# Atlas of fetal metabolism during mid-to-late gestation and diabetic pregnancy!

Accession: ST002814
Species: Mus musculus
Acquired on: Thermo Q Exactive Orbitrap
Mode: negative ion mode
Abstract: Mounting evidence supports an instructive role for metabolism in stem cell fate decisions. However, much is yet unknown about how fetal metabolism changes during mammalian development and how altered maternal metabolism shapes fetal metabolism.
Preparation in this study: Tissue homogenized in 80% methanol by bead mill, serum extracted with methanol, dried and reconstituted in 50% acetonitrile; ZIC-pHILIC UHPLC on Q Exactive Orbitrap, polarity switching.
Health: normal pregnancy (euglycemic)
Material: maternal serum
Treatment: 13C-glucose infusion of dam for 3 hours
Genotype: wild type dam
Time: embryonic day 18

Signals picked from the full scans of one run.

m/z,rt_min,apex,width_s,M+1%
182.981,0.21,2.9e4,24,-
182.987,0.61,8.3e4,14,-
184.933,0.61,4.1e4,58,-
184.936,0.72,1.6e4,41,-
183.029,0.84,1.1e5,41,-
166.076,0.89,3.7e4,65,-
166.031,0.89,2.3e4,24,-
167.052,0.89,2.0e4,17,-
182.930,0.95,5.7e4,72,-
182.937,1.01,1.2e5,24,-
166.080,1.01,1.5e4,48,-
411.088,1.06,1.5e4,52,-
182.980,1.12,3.7e4,27,-
184.930,1.12,3.2e4,48,-
182.987,1.18,9.4e4,24,-
182.993,1.18,4.1e4,27,-
167.052,1.18,2.1e4,17,-
172.956,1.24,1.7e5,72,-
154.945,1.24,2.3e4,65,-
182.997,1.30,3.3e4,31,-
309.014,1.40,1.7e5,12,-
485.556,1.45,5.0e5,23,-
971.569,1.45,4.0e5,12,-
332.172,1.45,2.9e5,15,-
311.141,1.45,2.6e5,12,-
395.388,1.45,2.2e5,15,-
283.215,1.50,5.3e5,22,-
283.388,1.50,4.8e5,25,-
469.247,1.50,4.2e5,22,-
121.321,1.50,3.7e5,23,-
367.356,1.50,3.5e5,26,-
335.151,1.50,3.5e5,26,-
77.478,1.50,3.3e5,19,-
297.278,1.50,2.9e5,26,-
96.285,1.50,2.6e5,30,-
892.567,1.50,2.0e5,19,-
77.476,1.50,1.4e5,8,-
428.207,1.50,1.3e5,12,-
322.237,1.54,4.4e5,25,-
637.304,1.54,3.9e5,20,-
295.263,1.54,3.6e5,28,-
307.193,1.54,3.3e5,25,-
484.986,1.54,3.1e5,17,-
310.310,1.54,3.0e5,22,-
70.312,1.54,2.3e5,25,-
279.162,1.54,2.3e5,22,-
70.816,1.54,2.2e5,19,-
90.952,1.54,1.8e5,14,-
485.309,1.59,5.4e5,26,-
275.200,1.59,4.8e5,19,-
299.258,1.59,4.5e5,22,-
256.192,1.59,4.3e5,17,-
295.226,1.59,3.7e5,25,-
281.143,1.59,3.6e5,22,-
267.195,1.59,3.5e5,14,-
249.148,1.59,3.1e5,30,-
265.216,1.59,2.6e5,25,-
183.010,1.59,1.9e5,19,-
70.317,1.59,1.2e5,17,-
276.232,1.64,4.9e5,19,-
340.248,1.64,4.9e5,25,-
255.258,1.64,4.5e5,25,-
249.077,1.64,4.1e5,19,-
429.153,1.64,4.1e5,17,-
279.104,1.64,4.1e5,19,-
536.502,1.64,3.8e5,17,-
293.211,1.64,3.6e5,17,-
255.289,1.64,3.6e5,30,-
270.206,1.64,3.4e5,14,-
227.154,1.64,3.4e5,11,-
351.219,1.64,3.0e5,19,-
233.153,1.64,2.9e5,25,-
227.223,1.64,2.8e5,22,-
414.211,1.64,2.8e5,17,-
344.152,1.64,2.3e5,17,-
279.262,1.64,2.2e5,17,-
227.249,1.64,2.1e5,14,-
244.137,1.64,2.1e5,17,-
223.133,1.64,1.9e5,17,-
221.153,1.64,1.6e5,14,-
215.164,1.68,5.1e5,19,-
326.268,1.68,4.7e5,22,-
195.137,1.68,4.5e5,17,-
204.101,1.68,3.9e5,17,-
243.196,1.68,3.9e5,14,-
239.128,1.68,3.4e5,27,-
278.300,1.68,2.6e5,17,-
270.170,1.68,2.5e5,16,-
239.058,1.68,2.4e5,28,-
421.225,1.68,2.4e5,23,-
278.371,1.68,1.9e5,14,-
235.132,1.68,1.8e5,17,-
234.063,1.68,1.6e5,11,-
187.132,1.73,5.1e5,16,-
412.175,1.73,4.1e5,19,-
476.276,1.73,3.2e5,22,-
341.279,1.73,2.8e5,27,-
313.237,1.73,2.5e5,19,-
91.243,1.73,2.1e5,25,-
460.158,1.73,2.1e5,14,-
